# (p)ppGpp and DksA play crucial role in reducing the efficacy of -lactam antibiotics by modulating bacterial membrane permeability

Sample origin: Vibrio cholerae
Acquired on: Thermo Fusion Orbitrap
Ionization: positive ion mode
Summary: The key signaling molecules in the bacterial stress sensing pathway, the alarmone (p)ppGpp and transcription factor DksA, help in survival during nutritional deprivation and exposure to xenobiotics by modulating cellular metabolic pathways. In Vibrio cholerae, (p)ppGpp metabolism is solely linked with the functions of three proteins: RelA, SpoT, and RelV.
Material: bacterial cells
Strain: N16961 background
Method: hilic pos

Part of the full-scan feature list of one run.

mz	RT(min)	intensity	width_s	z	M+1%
105.8984	1.13	8.4e4	7	-	-
127.0391	1.13	7.2e4	7	-	-
517.2793	1.13	7.1e4	7	-	-
431.7103	1.13	7.0e4	7	-	-
628.4992	1.13	6.7e4	7	-	-
494.2532	1.13	6.7e4	7	-	-
528.2950	1.13	6.4e4	5	-	-
105.8996	1.13	5.6e4	7	-	-
435.6478	1.13	5.4e4	7	-	-
147.0652	1.13	5.2e4	7	-	-
105.0700	1.13	4.9e4	7	-	-
489.3185	1.13	4.7e4	7	-	-
430.8555	1.13	4.7e4	7	-	-
263.1278	1.13	4.4e4	7	-	-
444.3319	1.13	4.2e4	7	-	-
110.6285	1.13	3.1e4	7	-	-
235.1481	1.13	1.3e4	9	-	-
256.2635	1.16	6.8e4	9	-	-
659.4812	1.16	5.2e4	5	-	-
551.1443	1.16	5.0e4	7	-	-
298.2743	1.16	4.5e4	7	-	-
471.3073	1.16	4.4e4	9	-	-
431.2076	1.16	4.2e4	12	-	-
681.4949	1.16	4.0e4	7	2	93
515.2641	1.16	3.7e4	5	-	-
534.3065	1.16	3.3e4	11	-	-
533.2761	1.16	3.0e4	14	-	-
358.3318	1.16	2.8e4	7	-	-
339.2895	1.19	9.0e4	7	-	-
443.2773	1.19	7.4e4	7	-	-
429.1911	1.19	5.9e4	7	-	-
297.1334	1.19	4.4e4	9	-	-
459.2497	1.19	3.7e4	12	-	-
734.0190	1.19	1.8e4	7	-	-
469.1625	1.22	8.2e4	7	-	-
447.2012	1.22	7.5e4	7	-	-
528.3295	1.22	6.5e4	7	-	-
500.2983	1.22	6.3e4	7	-	-
139.9147	1.22	6.0e4	7	-	-
587.2149	1.22	4.4e4	7	-	-
448.2541	1.22	2.7e4	14	-	-
353.2225	1.22	2.5e4	11	-	-
457.2559	1.25	5.2e4	7	-	-
464.2282	1.25	4.3e4	9	-	-
336.2017	1.25	4.0e4	7	-	-
505.3118	1.25	3.8e4	7	-	-
439.2455	1.25	3.7e4	7	-	-
324.2016	1.25	3.6e4	7	-	-
114.8939	1.25	3.2e4	7	-	-
123.0805	1.25	3.0e4	9	-	-
244.1907	1.25	2.6e4	7	-	-
490.2645	1.25	1.6e4	7	-	-
166.0862	1.25	1.6e4	9	-	-
149.0234	1.25	1.5e4	7	-	-
79.9898	1.25	9.8e3	7	-	-
774.5279	1.28	5.3e4	9	-	-
403.1729	1.28	3.9e4	7	-	-
269.1285	1.28	3.8e4	9	-	-
293.2880	1.28	1.8e4	7	-	-
297.0583	1.28	1.7e4	9	-	-
271.1307	1.28	1.7e4	7	-	-
446.2385	1.28	1.6e4	44	-	-
101.0598	1.28	1.3e4	9	-	-
74.0602	1.28	1.1e4	9	-	-
371.3157	1.28	9.8e3	7	-	-
702.5067	1.31	7.0e4	11	-	-
670.4677	1.31	5.2e4	11	1	35
746.4973	1.31	4.2e4	11	-	-
766.4191	1.31	2.4e4	14	-	-
388.3423	1.34	6.1e4	7	-	-
585.3746	1.34	5.0e4	7	-	-
305.1363	1.37	9.2e4	5	-	-
664.4927	1.37	9.2e4	9	1	57
312.3260	1.37	7.9e4	7	-	-
316.2847	1.37	7.3e4	7	-	-
581.2397	1.37	7.2e4	7	-	-
300.2896	1.37	6.8e4	7	-	-
339.2894	1.37	6.7e4	9	-	-
680.4864	1.37	6.4e4	7	-	-
337.1049	1.37	6.2e4	5	-	-
722.4971	1.37	6.2e4	7	-	-
564.3588	1.37	5.7e4	7	-	-
842.4943	1.37	4.7e4	7	-	-
346.2225	1.37	4.1e4	5	-	-
652.4121	1.37	4.0e4	9	-	-
315.1341	1.37	4.0e4	7	-	-
318.1912	1.37	1.9e4	16	-	-
464.2174	1.40	8.8e4	7	-	-
466.2925	1.40	8.5e4	7	-	-
300.2018	1.40	8.1e4	11	-	-
502.2905	1.40	8.1e4	7	-	-
344.3525	1.40	8.0e4	7	-	-
520.3328	1.40	7.5e4	7	-	-
288.2534	1.40	7.5e4	19	-	-
273.0710	1.40	6.9e4	7	-	-
300.3261	1.40	6.6e4	7	-	-
376.3423	1.40	6.6e4	7	-	-
476.3067	1.40	6.0e4	7	-	-
381.2513	1.40	5.8e4	7	-	-
434.2672	1.40	5.1e4	7	-	-
